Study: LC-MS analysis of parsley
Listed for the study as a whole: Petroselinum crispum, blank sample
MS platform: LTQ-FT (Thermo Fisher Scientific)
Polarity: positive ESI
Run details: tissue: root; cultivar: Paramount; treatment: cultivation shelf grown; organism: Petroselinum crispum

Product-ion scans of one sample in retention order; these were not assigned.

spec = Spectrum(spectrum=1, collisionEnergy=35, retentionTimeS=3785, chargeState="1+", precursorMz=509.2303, peaks=[(217.072,3013),(241.248,1066),(275.161,2079),(276.250,1499),(292.123,900),(404.291,1760),(405.399,2078),(464.270,821),(491.302,9038),(492.279,10000)])

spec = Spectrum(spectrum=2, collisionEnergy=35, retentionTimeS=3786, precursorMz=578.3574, peaks=[(177.055,1779),(285.160,4617),(287.122,2856),(314.255,1746),(413.302,5938),(416.293,1387),(431.268,3499),(449.159,1600),(485.401,2527),(560.310,10000)])

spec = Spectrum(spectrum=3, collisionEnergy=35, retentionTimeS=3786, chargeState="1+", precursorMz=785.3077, peaks=[(327.226,838),(329.304,747),(457.350,906),(580.309,1058),(581.357,829),(637.381,1766),(638.465,2092),(654.669,3301),(655.448,9707),(656.405,10000)])

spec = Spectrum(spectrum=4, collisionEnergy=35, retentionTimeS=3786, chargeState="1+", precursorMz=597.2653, peaks=[(435.260,4316),(449.258,1058),(467.243,3386),(468.271,1181),(489.217,1252),(521.289,1076),(564.224,10000),(565.353,5020),(578.236,1202),(579.362,997)])

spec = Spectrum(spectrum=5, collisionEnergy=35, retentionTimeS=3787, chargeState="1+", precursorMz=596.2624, peaks=[(175.087,244),(435.341,2194),(449.227,648),(467.249,2377),(489.236,565),(521.234,633),(564.271,10000),(577.708,541),(578.473,655)])

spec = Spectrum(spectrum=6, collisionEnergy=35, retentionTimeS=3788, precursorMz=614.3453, peaks=[(435.366,778),(449.416,1005),(467.421,5029),(485.294,757),(564.471,1292),(576.995,767),(581.116,747),(582.201,1573),(595.233,1794),(596.428,10000)])

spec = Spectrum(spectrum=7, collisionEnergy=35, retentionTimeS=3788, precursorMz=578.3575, peaks=[(177.105,1340),(274.083,991),(285.248,5371),(287.138,2467),(413.302,5083),(416.240,1390),(431.352,3611),(449.099,2024),(485.366,2832),(560.283,10000)])

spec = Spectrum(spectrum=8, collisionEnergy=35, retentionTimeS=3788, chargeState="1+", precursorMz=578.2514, peaks=[(177.080,2429),(285.136,4814),(287.247,2367),(413.282,4465),(414.284,2134),(431.284,3552),(449.081,2047),(485.419,1965),(560.357,10000),(561.319,4280)])

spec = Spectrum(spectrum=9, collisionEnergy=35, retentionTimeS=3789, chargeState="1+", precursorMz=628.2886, peaks=[(435.370,826),(467.258,1378),(468.290,573),(499.321,257),(564.240,5562),(565.290,1903),(596.225,10000),(597.363,4224),(610.345,547),(611.376,376)])

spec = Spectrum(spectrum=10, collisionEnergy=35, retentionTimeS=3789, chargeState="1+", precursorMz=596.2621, peaks=[(175.036,202),(417.218,262),(435.352,1625),(449.271,543),(467.262,2268),(489.369,485),(521.283,563),(564.246,10000),(577.593,378),(578.342,601)])

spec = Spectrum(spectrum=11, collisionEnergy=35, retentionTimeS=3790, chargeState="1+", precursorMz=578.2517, peaks=[(285.154,5293),(287.215,2749),(413.294,5078),(414.259,1895),(416.319,1560),(431.302,3845),(449.100,2236),(485.280,2661),(560.321,10000),(561.319,3525)])

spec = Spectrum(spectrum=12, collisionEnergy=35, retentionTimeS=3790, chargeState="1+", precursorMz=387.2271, peaks=[(129.884,676),(209.168,795),(215.227,2206),(225.101,3469),(241.278,1049),(258.209,3892),(352.421,892),(359.285,2172),(369.253,3882),(370.314,10000)])

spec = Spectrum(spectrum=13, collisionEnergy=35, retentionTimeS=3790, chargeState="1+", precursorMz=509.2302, peaks=[(217.066,1528),(218.112,631),(275.193,787),(276.202,1074),(363.269,576),(405.318,1671),(406.318,632),(464.378,637),(492.335,10000),(493.301,3857)])

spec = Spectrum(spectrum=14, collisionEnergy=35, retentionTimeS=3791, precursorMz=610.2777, peaks=[(273.242,2296),(275.188,1888),(316.266,1461),(401.377,4214),(419.340,5659),(462.409,1469),(463.387,2681),(574.359,1426),(591.523,2079),(592.422,10000)])

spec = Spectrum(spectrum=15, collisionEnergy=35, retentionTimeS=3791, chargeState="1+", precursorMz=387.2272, peaks=[(129.977,1005),(215.135,2871),(225.162,3691),(241.147,1396),(258.213,4629),(260.218,1409),(352.269,1161),(359.402,2126),(369.262,3779),(370.304,10000)])

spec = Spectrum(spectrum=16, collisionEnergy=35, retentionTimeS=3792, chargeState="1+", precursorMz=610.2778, peaks=[(273.220,1980),(275.301,2571),(316.330,1683),(318.274,1530),(401.293,5854),(419.357,6006),(462.443,1724),(463.473,1669),(591.472,1324),(592.340,10000)])

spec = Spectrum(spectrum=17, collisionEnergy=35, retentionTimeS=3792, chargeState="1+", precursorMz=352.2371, peaks=[(202.164,878),(214.174,1375),(242.136,487),(270.280,286),(272.195,10000),(284.275,651),(334.312,1122)])

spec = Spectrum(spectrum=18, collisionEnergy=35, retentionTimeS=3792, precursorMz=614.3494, peaks=[(467.294,6641),(484.688,1511),(485.301,2329),(539.469,1710),(564.296,5454),(570.324,1298),(582.409,2184),(595.304,4690),(596.296,10000),(597.364,1389)])

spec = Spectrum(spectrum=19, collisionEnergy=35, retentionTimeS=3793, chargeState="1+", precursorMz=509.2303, peaks=[(217.088,1632),(218.055,755),(241.212,593),(275.290,893),(276.211,1210),(405.300,1543),(406.373,743),(464.177,749),(492.296,10000),(493.280,3782)])

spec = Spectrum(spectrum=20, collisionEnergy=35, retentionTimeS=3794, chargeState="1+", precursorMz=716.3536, peaks=[(274.104,3357),(308.129,3115),(409.384,6421),(443.390,3657),(569.491,10000),(587.312,5054),(613.287,2433),(672.504,2759),(697.567,6035),(698.551,7983)])

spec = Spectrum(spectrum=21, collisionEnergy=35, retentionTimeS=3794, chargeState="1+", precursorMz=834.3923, peaks=[(276.229,384),(330.100,1241),(345.232,385),(359.163,303),(559.356,641),(686.350,261),(688.354,354),(705.386,10000),(816.559,825),(817.493,284)])

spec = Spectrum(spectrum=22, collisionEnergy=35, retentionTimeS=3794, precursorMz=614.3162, peaks=[(318.152,1416),(435.365,1576),(467.155,8428),(485.312,1439),(539.531,2192),(564.233,2573),(582.329,1566),(595.328,3652),(596.455,10000),(604.941,1620)])

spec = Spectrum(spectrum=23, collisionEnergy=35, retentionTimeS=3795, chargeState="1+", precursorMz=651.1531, peaks=[(271.076,10000),(403.146,238),(433.162,445),(475.294,294),(501.360,412),(519.239,5928),(565.251,729),(588.432,240),(632.398,256),(633.350,406)])

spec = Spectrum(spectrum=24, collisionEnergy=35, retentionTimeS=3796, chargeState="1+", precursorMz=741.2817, peaks=[(594.329,10000),(595.364,255),(611.482,450),(612.315,4111),(722.388,261),(723.431,807)])

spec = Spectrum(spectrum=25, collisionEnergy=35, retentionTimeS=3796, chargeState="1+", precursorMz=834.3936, peaks=[(276.206,226),(330.301,936),(345.352,241),(359.338,363),(474.332,344),(559.452,1011),(687.470,330),(688.315,323),(705.408,10000),(816.523,1091)])

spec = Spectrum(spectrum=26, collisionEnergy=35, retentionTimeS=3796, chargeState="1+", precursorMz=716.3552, peaks=[(308.214,3252),(380.247,2443),(391.328,2152),(409.264,7866),(569.469,8853),(587.364,6411),(641.294,2001),(672.640,2595),(697.593,2100),(698.579,10000)])

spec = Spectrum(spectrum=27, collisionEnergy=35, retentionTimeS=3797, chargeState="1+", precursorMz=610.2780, peaks=[(241.144,1038),(273.201,2355),(275.261,2026),(316.260,1115),(318.219,1560),(401.345,4248),(419.243,5288),(420.293,1606),(592.356,10000),(593.382,3389)])

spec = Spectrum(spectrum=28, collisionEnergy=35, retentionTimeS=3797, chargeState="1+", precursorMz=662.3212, peaks=[(355.400,3857),(387.194,456),(515.459,843),(533.377,10000),(587.395,1317),(618.594,244),(643.726,235),(644.511,720)])

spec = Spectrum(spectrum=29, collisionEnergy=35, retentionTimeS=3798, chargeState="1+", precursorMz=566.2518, peaks=[(275.187,1086),(293.217,1517),(316.245,1086),(401.359,1995),(404.343,1641),(419.208,3303),(437.371,953),(473.395,1562),(491.240,886),(548.282,10000)])

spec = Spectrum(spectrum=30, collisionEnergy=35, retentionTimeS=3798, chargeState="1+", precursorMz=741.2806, peaks=[(594.324,10000),(595.373,286),(611.239,315),(612.404,4048),(722.405,221),(723.438,630)])

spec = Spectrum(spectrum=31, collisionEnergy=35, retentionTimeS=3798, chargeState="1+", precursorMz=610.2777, peaks=[(273.146,2791),(275.198,2073),(316.204,1406),(318.167,1320),(401.302,4397),(402.260,1097),(419.208,5303),(420.282,1575),(592.353,10000),(593.380,3237)])

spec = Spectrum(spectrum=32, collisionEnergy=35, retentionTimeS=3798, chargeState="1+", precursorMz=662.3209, peaks=[(355.354,3782),(387.179,640),(515.424,840),(533.363,10000),(587.346,1464),(618.243,377),(644.377,724)])

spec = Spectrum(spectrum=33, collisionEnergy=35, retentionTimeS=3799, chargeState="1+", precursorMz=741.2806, peaks=[(594.351,10000),(595.352,4810),(612.291,3948),(613.418,1705),(723.410,582),(724.419,545)])

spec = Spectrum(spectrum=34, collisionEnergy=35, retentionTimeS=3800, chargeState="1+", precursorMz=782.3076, peaks=[(327.339,668),(455.233,529),(509.362,306),(560.359,366),(578.323,923),(584.284,349),(635.361,1827),(653.348,10000),(707.416,359),(764.537,247)])

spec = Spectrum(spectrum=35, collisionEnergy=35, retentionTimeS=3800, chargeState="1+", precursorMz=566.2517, peaks=[(275.188,1031),(293.120,1708),(316.186,1208),(401.250,2335),(404.246,1731),(419.262,3101),(437.242,1139),(473.408,1194),(491.197,893),(548.332,10000)])

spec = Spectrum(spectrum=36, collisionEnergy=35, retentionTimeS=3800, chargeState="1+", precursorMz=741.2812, peaks=[(594.351,10000),(595.341,4717),(612.277,4126),(613.397,1724),(723.412,531),(724.370,274)])

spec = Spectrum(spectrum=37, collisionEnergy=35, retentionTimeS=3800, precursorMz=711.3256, peaks=[(259.231,8193),(308.139,3020),(342.342,2253),(386.367,3792),(388.256,2505),(419.359,2817),(437.230,2925),(566.287,4541),(584.269,10000),(693.371,6655)])

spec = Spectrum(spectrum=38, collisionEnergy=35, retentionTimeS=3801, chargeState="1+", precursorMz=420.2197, peaks=[(206.176,5493),(288.239,514),(312.329,657),(314.370,1019),(316.310,225),(330.344,891),(358.224,10000),(402.272,355)])

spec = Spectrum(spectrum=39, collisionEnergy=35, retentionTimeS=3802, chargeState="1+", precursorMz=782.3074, peaks=[(327.246,758),(455.324,473),(509.406,358),(560.302,297),(578.248,804),(584.367,202),(635.305,1801),(653.388,10000),(707.399,380),(764.459,303)])

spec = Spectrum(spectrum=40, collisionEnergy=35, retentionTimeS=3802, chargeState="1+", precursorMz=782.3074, peaks=[(327.244,978),(455.342,509),(509.415,442),(578.314,864),(584.247,471),(635.358,1781),(636.420,714),(653.410,10000),(654.428,4226),(764.462,403)])

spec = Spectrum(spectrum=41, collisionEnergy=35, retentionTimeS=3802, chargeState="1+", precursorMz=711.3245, peaks=[(259.225,10000),(308.155,3352),(342.229,2698),(386.089,3826),(388.169,3079),(419.261,5083),(437.140,4377),(566.288,6772),(584.351,6650),(693.378,8110)])

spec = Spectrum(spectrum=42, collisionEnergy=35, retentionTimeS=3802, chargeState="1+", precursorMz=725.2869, peaks=[(277.266,1326),(320.165,963),(431.163,584),(449.198,1367),(527.187,253),(578.383,527),(579.455,370),(596.389,10000),(706.397,257),(707.428,741)])

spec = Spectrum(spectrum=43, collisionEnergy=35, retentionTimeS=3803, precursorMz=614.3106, peaks=[(449.293,1166),(466.457,1744),(467.412,5869),(485.422,2742),(539.367,1189),(549.596,1175),(564.513,1902),(582.337,1140),(595.234,3000),(596.337,10000)])

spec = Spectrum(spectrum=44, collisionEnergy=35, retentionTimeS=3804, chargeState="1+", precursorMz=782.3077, peaks=[(327.251,1333),(455.320,547),(509.296,482),(578.344,877),(579.357,529),(584.273,531),(635.318,1598),(636.413,1103),(653.399,10000),(654.416,6465)])

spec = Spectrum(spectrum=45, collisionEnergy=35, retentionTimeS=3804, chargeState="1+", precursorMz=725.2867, peaks=[(277.259,1754),(320.210,1323),(364.299,368),(431.372,402),(449.166,1335),(527.335,241),(578.405,428),(579.224,314),(596.323,10000),(707.361,624)])

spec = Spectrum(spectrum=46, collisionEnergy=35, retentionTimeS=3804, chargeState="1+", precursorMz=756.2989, peaks=[(381.106,1038),(577.346,3760),(591.427,2273),(595.286,5298),(609.328,6250),(627.323,10000),(681.356,5923),(724.365,2305),(737.748,739),(738.553,1079)])

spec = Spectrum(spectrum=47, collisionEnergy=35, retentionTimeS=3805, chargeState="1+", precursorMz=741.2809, peaks=[(594.506,2389),(595.380,10000),(596.366,7109),(597.331,224),(612.424,946),(613.354,4546),(614.383,2515),(724.356,838),(725.371,412)])

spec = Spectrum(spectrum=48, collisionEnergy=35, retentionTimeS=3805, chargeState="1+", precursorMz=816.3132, peaks=[(594.322,743),(612.279,2666),(613.339,1821),(651.367,1506),(669.398,2798),(670.444,1589),(687.357,10000),(688.429,5054),(741.311,1353),(742.433,692)])

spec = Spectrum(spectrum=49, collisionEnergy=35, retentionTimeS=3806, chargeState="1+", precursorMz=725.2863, peaks=[(277.196,1541),(320.171,1746),(364.241,436),(431.197,768),(449.239,1805),(527.411,461),(579.347,569),(596.341,10000),(597.390,4841),(707.365,706)])

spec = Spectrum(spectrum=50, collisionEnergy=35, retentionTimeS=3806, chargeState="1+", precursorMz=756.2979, peaks=[(417.334,811),(449.159,702),(577.252,3440),(591.350,1859),(595.255,5469),(609.438,5654),(627.287,10000),(681.444,7163),(724.353,2477),(738.406,965)])

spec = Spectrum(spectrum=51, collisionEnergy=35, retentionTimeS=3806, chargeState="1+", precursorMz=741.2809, peaks=[(594.554,3250),(595.379,10000),(596.347,7524),(612.318,1019),(613.319,4763),(614.385,3179),(724.358,908),(725.313,715)])

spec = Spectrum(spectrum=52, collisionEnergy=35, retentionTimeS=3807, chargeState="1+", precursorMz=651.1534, peaks=[(271.153,10000),(403.257,341),(433.312,342),(475.244,334),(519.207,5278),(565.049,461),(588.478,569),(632.401,368),(633.427,366)])

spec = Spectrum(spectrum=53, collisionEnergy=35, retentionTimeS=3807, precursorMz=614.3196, peaks=[(307.263,3130),(308.181,1555),(449.144,4265),(466.548,1647),(467.260,10000),(484.801,1497),(485.414,4033),(539.289,2124),(595.307,4045),(596.367,6694)])

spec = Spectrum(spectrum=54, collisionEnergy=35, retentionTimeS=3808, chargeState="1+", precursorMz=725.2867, peaks=[(277.206,1417),(320.160,1504),(364.280,375),(431.217,626),(449.240,1803),(578.383,443),(579.336,561),(596.365,10000),(597.336,3123),(707.423,663)])

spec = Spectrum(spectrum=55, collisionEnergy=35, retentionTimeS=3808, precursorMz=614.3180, peaks=[(307.271,2179),(308.060,2002),(449.128,4128),(467.170,10000),(485.344,6401),(539.217,2249),(564.372,2537),(582.338,2007),(595.175,2491),(596.294,5176)])

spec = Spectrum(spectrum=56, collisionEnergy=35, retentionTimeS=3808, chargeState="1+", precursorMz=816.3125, peaks=[(594.342,789),(612.339,2544),(613.364,1348),(651.437,1196),(669.378,2837),(670.378,1732),(687.328,10000),(688.394,4617),(741.368,1664),(742.438,966)])

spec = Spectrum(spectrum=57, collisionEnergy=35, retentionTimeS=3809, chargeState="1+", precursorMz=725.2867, peaks=[(277.265,993),(278.226,983),(320.119,1362),(321.179,941),(449.224,1349),(450.176,1171),(596.447,2200),(597.386,10000),(598.327,6069),(708.270,975)])

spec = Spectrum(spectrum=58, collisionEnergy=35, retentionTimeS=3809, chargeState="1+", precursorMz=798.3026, peaks=[(576.318,1434),(577.417,395),(594.246,1366),(651.308,10000),(668.744,1844),(669.419,5620),(722.654,324),(723.477,1065),(779.850,1140),(780.487,1884)])

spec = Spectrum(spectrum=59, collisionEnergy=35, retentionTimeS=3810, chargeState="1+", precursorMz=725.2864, peaks=[(277.249,1292),(278.229,827),(320.215,1096),(449.185,1187),(450.160,894),(596.460,2268),(597.366,10000),(598.332,4800),(708.398,927),(709.460,565)])

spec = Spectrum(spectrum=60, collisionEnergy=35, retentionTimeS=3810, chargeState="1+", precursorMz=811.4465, peaks=[(324.983,3567),(371.226,3826),(440.372,3040),(541.148,4541),(612.734,7271),(657.359,6216),(673.466,3433),(687.475,3821),(775.355,4363),(793.297,10000)])

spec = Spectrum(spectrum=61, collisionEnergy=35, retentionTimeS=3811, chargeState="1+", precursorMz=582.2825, peaks=[(275.157,212),(435.294,10000),(453.159,2008),(507.302,1171),(550.415,1346),(563.302,554),(564.354,1793)])

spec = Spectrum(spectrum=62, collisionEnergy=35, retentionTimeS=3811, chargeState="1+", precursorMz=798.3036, peaks=[(491.361,522),(576.356,1736),(594.371,1257),(650.803,594),(651.508,10000),(668.561,923),(669.331,7051),(723.329,1498),(779.747,599),(780.514,2568)])

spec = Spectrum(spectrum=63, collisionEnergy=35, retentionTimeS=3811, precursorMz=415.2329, peaks=[(199.116,1160),(217.057,558),(238.231,1720),(302.185,8599),(312.227,10000),(330.310,1367),(358.395,365),(396.437,562),(397.387,1510),(398.711,676)])

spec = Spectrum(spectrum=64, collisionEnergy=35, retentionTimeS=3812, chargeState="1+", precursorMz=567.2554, peaks=[(274.138,779),(401.272,1488),(404.273,1205),(419.263,10000),(420.330,2573),(437.183,2666),(473.329,954),(491.286,1089),(548.299,6846),(549.326,2053)])

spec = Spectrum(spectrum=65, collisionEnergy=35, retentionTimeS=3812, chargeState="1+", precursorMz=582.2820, peaks=[(309.330,290),(435.323,10000),(453.182,1592),(507.293,1094),(550.299,974),(564.385,1685)])

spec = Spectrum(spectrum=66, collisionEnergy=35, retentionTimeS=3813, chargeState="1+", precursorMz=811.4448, peaks=[(316.096,3069),(431.284,2671),(455.076,6851),(713.095,3906),(729.637,2913),(746.627,2903),(752.804,2864),(792.393,3877),(793.521,10000),(794.521,2469)])

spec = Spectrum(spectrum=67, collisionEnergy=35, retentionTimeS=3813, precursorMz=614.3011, peaks=[(449.315,3918),(453.294,1969),(466.447,2235),(467.375,8799),(485.313,6089),(539.235,1979),(564.289,2900),(582.351,3477),(595.349,5361),(596.326,10000)])

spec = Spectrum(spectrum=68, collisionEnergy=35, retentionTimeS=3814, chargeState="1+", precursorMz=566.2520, peaks=[(401.298,879),(404.320,507),(419.286,10000),(420.377,2554),(437.201,2368),(438.285,484),(473.321,576),(491.326,908),(548.313,3379),(549.307,1294)])

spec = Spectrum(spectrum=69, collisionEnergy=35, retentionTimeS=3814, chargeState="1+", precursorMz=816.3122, peaks=[(419.346,352),(584.272,344),(594.267,911),(612.339,2939),(651.397,1273),(669.389,3054),(687.348,10000),(723.223,405),(741.339,1349),(798.466,714)])

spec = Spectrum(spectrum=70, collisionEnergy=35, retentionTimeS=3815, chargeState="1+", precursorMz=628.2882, peaks=[(467.208,402),(564.275,667),(578.365,315),(596.260,10000),(609.504,575),(610.487,420)])

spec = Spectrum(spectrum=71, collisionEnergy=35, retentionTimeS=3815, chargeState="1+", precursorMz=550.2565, peaks=[(265.171,1755),(351.315,3667),(372.362,3833),(381.182,1232),(393.352,1340),(421.350,10000),(475.416,1494),(531.375,3369),(532.347,6191),(533.313,1387)])

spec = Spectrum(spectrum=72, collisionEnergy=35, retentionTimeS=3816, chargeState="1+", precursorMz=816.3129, peaks=[(511.449,444),(594.260,764),(612.294,3230),(651.417,1567),(669.336,3345),(687.342,10000),(723.338,420),(741.393,1495),(797.771,386),(798.443,509)])

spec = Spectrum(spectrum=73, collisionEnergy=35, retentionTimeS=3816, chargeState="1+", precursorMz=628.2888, peaks=[(467.316,417),(564.309,567),(584.533,210),(596.304,10000),(609.549,381),(610.350,370)])

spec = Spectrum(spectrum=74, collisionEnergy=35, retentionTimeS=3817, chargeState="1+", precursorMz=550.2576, peaks=[(242.180,1398),(265.285,1926),(351.268,2781),(372.336,2546),(381.236,1201),(403.169,1066),(421.307,10000),(475.248,1897),(531.486,3350),(532.348,4714)])

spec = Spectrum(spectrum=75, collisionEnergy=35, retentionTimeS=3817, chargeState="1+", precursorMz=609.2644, peaks=[(461.302,9561),(479.262,4497),(480.415,1720),(533.364,2466),(534.339,2036),(545.411,1921),(564.501,3247),(577.190,4385),(590.540,6792),(591.452,10000)])

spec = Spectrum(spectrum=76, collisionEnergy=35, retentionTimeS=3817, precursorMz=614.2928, peaks=[(307.160,1505),(465.654,1454),(466.664,2991),(467.411,3770),(485.332,3699),(564.104,1730),(581.324,2369),(582.334,3276),(595.484,3035),(596.391,10000)])

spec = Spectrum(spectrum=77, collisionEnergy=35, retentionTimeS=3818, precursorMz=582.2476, peaks=[(275.263,268),(435.312,10000),(439.169,250),(453.296,1300),(489.285,205),(507.329,1296),(550.343,615),(563.603,467),(564.369,2180)])

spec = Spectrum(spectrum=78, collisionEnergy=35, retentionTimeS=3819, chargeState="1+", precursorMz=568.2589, peaks=[(274.105,440),(419.297,2225),(420.309,5513),(421.299,10000),(438.208,1016),(439.284,1941),(492.585,400),(493.433,1010),(549.491,920),(550.374,1594)])

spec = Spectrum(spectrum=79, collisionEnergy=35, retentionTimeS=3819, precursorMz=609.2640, peaks=[(461.404,10000),(479.276,3896),(533.286,1794),(535.317,2228),(541.999,1466),(548.426,1581),(577.373,3350),(590.431,1771),(591.420,6006),(599.466,1306)])

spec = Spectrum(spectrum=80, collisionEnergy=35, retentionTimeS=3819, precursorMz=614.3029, peaks=[(449.197,2571),(466.441,3799),(467.362,10000),(485.406,4265),(539.595,3438),(564.403,3293),(582.373,6514),(595.435,7480),(596.321,9951),(604.859,1771)])

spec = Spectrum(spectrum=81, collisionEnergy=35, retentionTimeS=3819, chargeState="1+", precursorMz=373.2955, peaks=[(148.063,219),(216.058,648),(314.308,522),(339.348,414),(356.316,10000)])

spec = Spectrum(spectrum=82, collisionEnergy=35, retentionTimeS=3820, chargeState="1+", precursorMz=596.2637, peaks=[(364.183,292),(435.226,1427),(449.282,440),(467.327,2937),(489.330,485),(521.216,892),(546.348,508),(564.274,10000),(577.421,831),(578.379,1091)])

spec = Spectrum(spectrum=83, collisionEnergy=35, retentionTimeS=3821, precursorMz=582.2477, peaks=[(257.235,220),(275.286,213),(350.221,279),(435.346,10000),(453.301,1466),(489.281,344),(507.333,1361),(550.331,602),(564.270,3650)])

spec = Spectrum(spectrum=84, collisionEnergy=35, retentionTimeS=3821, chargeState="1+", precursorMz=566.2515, peaks=[(274.140,496),(419.312,2006),(420.324,4592),(421.311,10000),(438.201,1052),(439.307,2070),(492.587,447),(493.458,905),(549.516,555),(550.300,1472)])

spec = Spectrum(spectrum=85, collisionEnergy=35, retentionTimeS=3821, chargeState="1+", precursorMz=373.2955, peaks=[(148.065,212),(216.116,728),(248.314,230),(314.316,526),(331.337,676),(339.416,445),(356.365,10000)])

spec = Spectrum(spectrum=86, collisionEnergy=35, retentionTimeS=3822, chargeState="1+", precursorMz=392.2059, peaks=[(145.970,9229),(149.026,3162),(229.153,1765),(257.199,8237),(268.274,2273),(310.328,1976),(314.271,2961),(332.312,2100),(356.195,4324),(374.340,10000)])

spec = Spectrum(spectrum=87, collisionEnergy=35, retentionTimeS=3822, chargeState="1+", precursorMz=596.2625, peaks=[(364.073,564),(435.299,2124),(449.364,673),(467.291,4641),(489.332,856),(521.445,912),(546.377,681),(564.229,10000),(577.549,1080),(578.397,1248)])

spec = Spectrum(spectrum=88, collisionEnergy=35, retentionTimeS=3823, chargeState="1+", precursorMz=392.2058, peaks=[(128.042,1785),(146.030,8877),(149.067,1882),(257.239,6948),(268.202,2129),(310.225,1956),(314.231,2491),(332.331,2402),(356.280,3403),(374.154,10000)])

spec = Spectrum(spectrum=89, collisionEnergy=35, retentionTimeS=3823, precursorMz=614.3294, peaks=[(435.191,1466),(466.524,2188),(467.375,4849),(485.455,1906),(533.377,1268),(564.343,2346),(582.078,2368),(582.683,1677),(595.356,3347),(596.308,10000)])

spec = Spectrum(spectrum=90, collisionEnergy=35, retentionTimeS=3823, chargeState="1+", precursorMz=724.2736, peaks=[(538.451,1220),(576.812,243),(577.474,463),(631.456,224),(662.547,200),(705.682,1135),(706.359,10000)])

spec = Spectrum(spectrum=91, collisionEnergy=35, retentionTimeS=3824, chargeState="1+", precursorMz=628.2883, peaks=[(467.277,235),(564.206,427),(596.281,10000),(597.310,3428),(610.412,323),(611.381,285)])

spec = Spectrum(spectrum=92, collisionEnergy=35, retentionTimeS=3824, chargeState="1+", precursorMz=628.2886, peaks=[(467.302,353),(564.350,337),(565.292,225),(596.267,10000),(597.354,4526),(610.205,427),(611.399,518)])

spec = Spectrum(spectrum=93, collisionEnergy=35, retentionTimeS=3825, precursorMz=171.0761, peaks=[(72.018,1095),(89.020,7178),(111.088,1091),(125.162,1091),(126.050,858),(128.926,1587),(129.993,10000),(142.960,2659),(153.058,4331),(154.014,712)])

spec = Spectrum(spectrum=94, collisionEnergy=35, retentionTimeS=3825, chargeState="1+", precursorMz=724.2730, peaks=[(537.532,220),(538.564,1232),(577.267,792),(631.351,277),(662.417,272),(706.314,10000)])

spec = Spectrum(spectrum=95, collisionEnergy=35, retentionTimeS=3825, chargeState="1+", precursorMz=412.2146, peaks=[(307.298,2319),(317.226,1772),(347.331,2522),(353.354,1978),(366.287,3315),(367.260,2134),(368.207,1799),(376.176,1788),(394.421,10000),(395.237,3037)])

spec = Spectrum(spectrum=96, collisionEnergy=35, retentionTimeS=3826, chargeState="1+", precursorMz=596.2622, peaks=[(435.250,2379),(436.338,692),(449.353,812),(467.337,3462),(468.359,1108),(521.280,872),(564.244,10000),(565.316,3118),(578.343,1406),(579.308,1554)])

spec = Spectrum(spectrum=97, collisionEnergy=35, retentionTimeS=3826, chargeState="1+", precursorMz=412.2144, peaks=[(291.178,1210),(366.367,2465),(367.353,1051),(370.989,1471),(380.341,1149),(389.295,1554),(393.339,6382),(394.279,10000),(395.294,1661),(400.085,955)])

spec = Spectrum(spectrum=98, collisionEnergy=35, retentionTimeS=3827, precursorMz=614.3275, peaks=[(467.337,1559),(485.405,2069),(539.344,1431),(564.335,1929),(577.524,1094),(578.341,1630),(581.772,1619),(582.403,3989),(595.369,4753),(596.295,10000)])

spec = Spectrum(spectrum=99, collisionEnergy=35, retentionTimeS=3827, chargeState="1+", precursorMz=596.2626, peaks=[(435.283,2512),(449.245,764),(467.303,3618),(468.364,878),(521.379,1082),(546.326,788),(564.263,10000),(565.285,2854),(578.299,1149),(579.420,1143)])

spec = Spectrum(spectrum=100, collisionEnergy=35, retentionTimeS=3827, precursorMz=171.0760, peaks=[(71.992,556),(88.932,6289),(109.072,805),(110.998,868),(112.979,541),(125.105,883),(128.835,1602),(129.960,10000),(142.975,1943),(153.073,3792)])
